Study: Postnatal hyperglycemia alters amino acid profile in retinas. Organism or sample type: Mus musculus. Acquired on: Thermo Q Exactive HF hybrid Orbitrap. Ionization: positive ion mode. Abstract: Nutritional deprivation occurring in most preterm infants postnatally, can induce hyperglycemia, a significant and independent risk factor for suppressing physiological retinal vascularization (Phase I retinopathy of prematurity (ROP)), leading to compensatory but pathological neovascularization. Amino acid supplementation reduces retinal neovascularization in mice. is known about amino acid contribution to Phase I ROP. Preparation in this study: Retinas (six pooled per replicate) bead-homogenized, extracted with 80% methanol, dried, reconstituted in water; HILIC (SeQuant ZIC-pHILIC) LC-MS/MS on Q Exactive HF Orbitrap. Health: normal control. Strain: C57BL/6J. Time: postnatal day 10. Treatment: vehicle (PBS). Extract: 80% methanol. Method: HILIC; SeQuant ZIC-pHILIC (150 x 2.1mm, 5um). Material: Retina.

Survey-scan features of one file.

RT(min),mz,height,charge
10.30,177.0871,5.2e4,-
10.32,257.5889,1.4e5,2
10.32,441.1552,4.5e4,-
10.32,260.9735,4.5e4,-
10.32,309.0416,4.5e4,-
10.37,238.9915,8.5e4,-
10.37,192.0241,3.5e4,-
10.37,176.0915,3.2e4,-
10.39,203.0150,2.3e5,-
10.39,104.0522,1.2e5,-
10.39,354.0769,6.0e4,-
10.41,176.1280,2.3e5,1
10.41,233.1064,1.5e5,-
10.41,286.1394,6.2e4,-
10.41,317.1928,5.3e4,-
10.41,315.1580,4.1e4,-
10.41,188.0665,3.8e4,-
10.41,204.0323,3.8e4,-
10.41,105.0681,3.5e4,-
10.44,90.0714,5.3e4,-
10.44,188.1028,4.8e4,-
10.46,122.0846,1.2e5,-
10.46,148.0966,8.7e4,-
10.48,247.1398,3.6e5,1
10.48,97.9919,1.0e5,-
10.48,126.0527,4.1e4,-
10.48,263.1109,4.0e4,-
10.51,368.1061,4.4e4,-
10.51,97.0290,4.1e4,-
10.53,170.1650,1.8e5,-
10.53,114.0553,1.3e5,-
10.53,104.0523,1.2e5,-
10.56,128.9537,4.1e5,-
10.56,260.1714,3.2e5,1
10.56,104.0904,1.0e5,-
10.56,346.1241,5.8e4,-
10.56,219.0472,5.2e4,-
10.56,236.1492,4.3e4,-
10.56,168.9458,3.7e4,-
10.58,192.0501,3.9e5,1
10.58,132.0487,1.9e5,-
10.58,113.1077,1.6e5,-
10.58,223.0809,7.8e4,-
10.58,214.0318,4.5e4,-
10.58,233.0628,4.3e4,-
10.58,208.0635,4.0e4,-
10.60,139.0178,4.0e5,-
10.60,213.0843,1.9e5,-
10.60,122.0814,1.9e5,-
10.60,205.1180,7.5e4,-
10.60,291.0693,4.4e4,-
10.60,123.0406,4.1e4,-
10.60,164.0666,3.6e4,-
10.60,212.1516,3.2e4,-
10.60,240.1074,3.2e4,-
10.62,232.0425,2.0e5,-
10.62,183.0432,1.8e5,-
10.62,401.2141,7.5e4,-
10.62,174.0760,7.2e4,-
10.62,177.0690,6.9e4,-
10.62,150.0581,5.7e4,-
10.62,220.0814,3.3e4,-
10.65,206.0479,2.9e5,-
10.65,258.1178,1.8e5,-
10.65,309.1288,1.1e5,-
10.65,279.0472,8.4e4,-
10.65,143.0814,6.2e4,-
10.65,227.0069,6.2e4,-
10.65,474.1615,6.0e4,-
10.65,205.0251,5.6e4,-
10.65,146.0812,4.9e4,-
10.65,148.0425,4.5e4,-
10.65,234.0968,4.0e4,-
10.67,328.1137,2.3e5,-
10.67,284.0795,1.7e5,-
10.67,137.9837,4.8e4,-
10.67,790.1036,4.5e4,-
10.69,233.1129,1.6e5,-
10.69,217.0679,1.2e5,-
10.69,142.0475,1.1e5,-
10.69,236.1126,8.7e4,-
10.69,250.0506,5.2e4,-
10.69,235.9125,4.9e4,-
10.72,335.0946,2.6e5,-
10.72,107.0658,2.1e5,-
10.72,768.1229,1.8e5,-
10.72,170.0574,1.7e5,-
10.72,392.0337,8.9e4,-
10.74,133.0689,3.5e5,-
10.74,370.0519,2.8e5,-
10.74,311.1233,2.1e5,-
10.74,87.0791,1.5e5,-
10.77,87.0447,2.6e5,-
10.77,120.0900,1.9e5,-
10.77,336.0869,1.8e5,-
10.77,296.0654,1.6e5,-
10.77,118.0795,1.0e5,-
10.77,421.1320,9.7e4,-
10.77,318.0249,8.1e4,-
10.80,343.1643,2.5e5,-
10.80,258.0342,1.9e5,-
10.85,147.1207,3.9e5,-
10.85,104.1074,3.4e5,-
10.85,362.0835,1.7e5,-
10.85,88.3556,1.6e5,-
10.87,132.1237,2.8e5,-
10.90,72.0560,3.9e5,-
10.90,284.1062,2.3e5,-
10.90,651.3185,2.3e5,-
10.90,90.0919,1.5e5,-
10.90,69.8121,1.4e5,-
10.92,133.1015,3.5e5,-
10.92,235.0246,2.5e5,-
10.92,128.6513,2.1e5,-
10.92,279.2536,2.1e5,-
10.92,88.3569,1.4e5,-
10.95,87.0559,2.2e5,-
10.95,186.9368,2.0e5,-
10.95,226.1929,1.9e5,-
10.95,100.5294,1.6e5,-
10.97,904.7771,3.0e5,-
10.97,678.3359,2.8e5,-
10.97,416.1974,2.4e5,-
10.97,186.9352,1.9e5,-
10.97,102.1282,1.6e5,-
10.97,78.2668,1.5e5,-
11.00,656.3548,3.6e5,-
11.00,353.4271,3.0e5,-
11.00,279.2506,2.9e5,-
11.00,394.2154,2.9e5,-
11.02,133.0461,3.3e5,-
11.02,90.0400,3.1e5,-
11.02,628.3174,2.6e5,-
11.02,90.0708,2.4e5,-
11.02,226.1922,1.9e5,-
11.05,115.4039,1.8e5,-
11.07,263.2242,3.4e5,-
11.07,461.6172,2.4e5,-
11.12,218.1326,3.8e5,-
11.12,115.0506,2.1e5,-
11.12,353.4299,2.1e5,-
11.12,115.4042,1.1e5,-
11.15,226.1945,1.6e5,-
11.17,146.9798,3.5e5,-
11.17,773.0777,1.3e5,-
11.20,251.0692,3.1e5,-
11.20,190.1183,3.0e5,-
11.20,252.1435,1.5e5,-
11.20,131.0808,1.2e5,-
11.22,90.0919,1.9e5,-
11.22,465.0987,1.5e5,-
11.22,192.0499,1.3e5,-
11.22,95.0132,9.3e4,-
11.24,146.9803,4.0e5,-
11.24,427.0683,2.0e5,-
11.24,157.0736,1.9e5,-
11.24,552.0827,1.9e5,-
11.24,444.0948,1.2e5,-
11.24,338.3410,7.4e4,-
11.27,118.0795,2.5e5,-
11.30,125.9714,2.4e5,-
11.30,92.0170,2.0e5,-
11.30,222.7984,1.4e5,-
11.30,473.1196,1.1e5,-
11.30,237.0370,1.1e5,-
11.30,147.0502,1.0e5,-
11.30,330.1388,7.4e4,-
11.30,307.9929,6.7e4,-
11.32,125.9456,3.4e5,-
11.32,250.9637,3.4e5,-
11.32,84.0308,3.1e5,-
11.32,112.0231,2.7e5,-
11.32,876.1100,2.3e5,-
11.32,523.0476,1.9e5,-
11.32,367.1495,1.8e5,-
11.32,126.1242,1.5e5,-
11.32,125.9206,1.4e5,-
11.32,143.0177,1.4e5,-
11.32,127.9914,1.3e5,-
11.32,125.6316,1.2e5,-
11.32,454.0941,1.1e5,-
11.32,126.0023,1.0e5,-
11.32,304.1610,9.6e4,-
11.35,252.0353,3.6e5,-
11.35,398.0327,3.3e5,-
11.35,610.0859,2.3e5,-
11.35,360.0559,1.8e5,-
11.35,697.1017,1.7e5,-
11.35,295.0260,1.6e5,-
11.35,878.1063,1.1e5,-
11.35,74.0607,8.3e4,-
11.35,80.9644,7.0e4,-
11.35,829.1354,5.5e4,-
11.39,84.0587,3.8e5,-
11.39,251.1075,3.0e5,-
11.39,250.9657,2.4e5,-
11.39,768.1223,2.2e5,1
11.39,143.0795,1.2e5,-
11.39,735.0997,1.1e5,-
11.39,187.0379,9.5e4,-
11.39,808.1495,9.1e4,-
11.39,330.0723,5.1e4,-
11.42,683.1346,2.4e5,-
11.42,125.9706,2.3e5,-
11.42,146.9474,2.2e5,-
11.42,558.1200,1.7e5,-
11.42,147.0552,1.6e5,-
11.42,125.9197,1.4e5,-
11.42,893.1354,1.3e5,-
11.42,128.0440,1.3e5,-
11.42,167.0872,1.1e5,-
11.42,171.1165,1.1e5,-
11.42,146.1241,1.1e5,-
11.42,129.9428,9.9e4,-
11.42,133.8409,9.1e4,-
11.42,146.9516,8.9e4,-
11.42,562.0820,8.5e4,-
11.42,111.0267,6.2e4,-
11.45,310.0863,4.1e5,-
11.45,772.1499,3.2e5,-
11.45,191.0659,2.0e5,-
11.45,543.1747,1.9e5,-
11.45,358.1636,1.8e5,-
11.45,897.1634,1.6e5,-
11.45,273.0180,1.4e5,-
11.45,127.9920,1.2e5,-
11.47,146.5841,1.9e5,-
11.47,125.0713,1.4e5,-
11.47,904.7691,1.1e5,-
11.49,112.0396,1.8e5,-
11.49,80.0501,1.8e5,-
11.49,216.0629,1.6e5,-
11.49,147.5706,1.5e5,-
11.49,146.5870,1.2e5,-
11.49,147.5674,1.2e5,-
11.49,461.6157,7.7e4,-
11.52,246.0216,6.5e4,-
11.54,107.0607,9.2e4,-
11.56,146.9788,3.4e5,-
11.56,147.1727,3.4e5,-
11.56,169.0582,3.2e5,-
11.56,384.1146,2.7e5,-
11.56,648.1200,2.5e5,-
11.56,361.1825,2.2e5,-
11.56,398.0891,1.6e5,-
11.56,258.0751,1.3e5,-
11.56,773.1334,1.3e5,-
11.56,425.0440,8.5e4,-
11.56,544.1580,4.5e4,-
11.59,85.0290,2.3e5,-
11.59,296.1159,7.3e4,-
11.62,157.0800,3.2e5,-
11.62,545.1424,1.5e5,-
11.62,773.0768,1.3e5,-
11.62,157.0738,9.2e4,-
11.64,309.0876,3.7e5,-
11.64,87.0559,2.0e5,-
11.64,559.1169,1.3e5,-
11.64,434.1022,1.1e5,-
11.64,194.0842,1.1e5,-
11.64,131.0815,7.5e4,-
11.64,111.0556,6.6e4,-
11.64,113.0001,6.2e4,-
11.67,147.9620,3.1e5,-
11.67,131.0339,2.3e5,-
11.67,155.0427,1.5e5,-
11.67,136.0637,1.5e5,-
11.67,229.0850,1.3e5,-
11.67,184.2233,8.0e4,-
11.67,133.0329,6.8e4,-
11.70,183.8921,2.4e5,-
11.70,89.0554,1.4e5,-
11.72,331.0695,3.6e5,-
11.72,331.1262,1.8e5,-
11.72,103.9940,1.0e5,-
11.72,170.0417,9.0e4,-
11.72,184.1280,7.9e4,-
11.75,166.0262,2.9e5,-
11.75,339.1077,2.1e5,-
11.75,315.1423,1.9e5,-
11.75,183.3887,1.6e5,-
11.75,367.2633,1.5e5,-
11.75,183.7711,1.3e5,-
11.75,456.0841,1.2e5,-
11.75,133.8419,1.0e5,-
11.75,249.1078,9.4e4,-
11.75,88.3562,9.0e4,-
11.75,104.3633,7.9e4,-
11.77,177.0586,3.4e5,-
11.77,287.1363,3.0e5,-
11.77,353.1081,2.6e5,-
11.77,381.1027,2.3e5,-
11.77,514.1359,2.1e5,-
11.77,120.1021,2.0e5,-
11.77,279.2518,1.2e5,-
11.77,186.9356,1.2e5,-
11.77,860.5794,1.2e5,-
11.77,736.3009,9.9e4,-
11.77,628.3236,9.3e4,-
11.80,82.0658,4.0e5,-
11.80,102.1283,2.1e5,-
11.80,156.0418,1.9e5,-
11.80,230.1397,1.3e5,-
11.80,892.2795,1.3e5,-
11.80,249.0534,1.2e5,-
11.80,359.1208,1.2e5,-
11.80,904.7844,1.2e5,-
11.80,79.0423,1.1e5,-
11.80,353.4289,1.0e5,-
11.80,145.0970,9.0e4,-
11.80,100.5297,8.9e4,-
11.80,115.4045,8.5e4,-
11.82,183.3841,2.6e5,-
11.82,184.7659,2.5e5,-
11.82,127.0866,2.2e5,-
11.82,184.7611,1.6e5,-
11.82,297.5878,1.5e5,-
11.82,104.3651,1.2e5,-
11.82,339.1424,1.1e5,-
11.82,103.7785,1.1e5,-
11.82,198.0368,1.1e5,-
11.82,86.1040,7.7e4,-
11.82,87.0738,6.7e4,-
11.82,86.0317,5.7e4,-
11.85,183.9385,3.9e5,-
11.85,118.0865,1.6e5,-
11.85,184.1051,1.4e5,-
11.85,162.1123,1.3e5,-
11.85,183.8999,1.1e5,-
11.85,222.0288,9.8e4,-
11.87,87.0596,3.3e5,-
11.87,100.5303,6.0e4,-
11.90,87.0303,3.1e5,-
11.90,395.1609,2.8e5,-
11.90,92.0375,2.7e5,-
11.90,351.1096,1.2e5,-
11.90,266.1228,9.9e4,-
11.90,345.1052,7.4e4,-
11.90,111.0556,7.3e4,-
11.92,335.1144,2.3e5,-
11.92,263.0498,2.2e5,-
11.92,285.1188,1.2e5,-
11.92,284.0323,1.1e5,-
11.92,361.0743,7.6e4,-
11.92,405.1978,6.6e4,-
11.92,611.1022,5.7e4,-
11.92,329.1927,5.1e4,-
11.95,157.0797,3.1e5,-
11.95,259.0590,1.5e5,-
11.95,317.1105,7.5e4,-
11.95,184.0334,5.2e4,-
11.95,147.0438,4.9e4,-
11.95,183.7713,4.7e4,-
11.95,70.0294,4.4e4,-
11.97,134.0164,3.5e5,-
11.97,76.0279,3.0e5,-
11.97,144.0654,2.6e5,-
11.97,157.0606,1.5e5,-
11.97,98.0605,1.1e5,-
11.97,210.0869,1.0e5,-
11.97,178.0087,1.0e5,-
11.97,356.0864,8.8e4,-
11.97,227.0510,7.9e4,-
11.97,198.0875,6.1e4,-
11.97,212.0219,5.0e4,-
11.97,129.0660,4.7e4,-
11.97,288.1187,4.7e4,-
12.00,306.0580,3.6e5,-
12.00,79.0437,3.4e5,-
12.00,140.0106,2.1e5,-
12.00,271.1031,1.5e5,-
12.00,267.0817,1.3e5,-
12.00,301.1266,1.2e5,-
12.00,77.0370,8.7e4,-
12.00,135.0418,8.4e4,-
12.00,163.0710,8.3e4,-
12.00,190.0473,7.1e4,-
12.00,301.1866,6.8e4,-
12.00,181.1086,6.8e4,-
12.00,330.0725,6.1e4,-
12.00,125.0711,6.0e4,-
12.00,468.0642,5.8e4,-
12.00,172.0714,4.7e4,-
12.00,303.2162,3.2e4,-
12.02,364.0634,2.6e5,-
12.02,195.0025,2.4e5,-
12.02,253.0080,2.3e5,-
12.02,156.0266,1.8e5,-
12.02,248.0525,1.6e5,-
12.02,310.1127,1.4e5,-
12.02,340.0275,1.2e5,-
12.02,228.1107,1.1e5,-
12.02,375.1980,1.0e5,-
12.02,92.0470,9.8e4,-
12.02,95.0609,9.5e4,-
12.02,450.0185,5.9e4,-
12.02,147.1082,5.7e4,-
12.02,174.0872,5.6e4,-
12.02,414.0918,5.2e4,-
12.02,323.1445,4.8e4,-
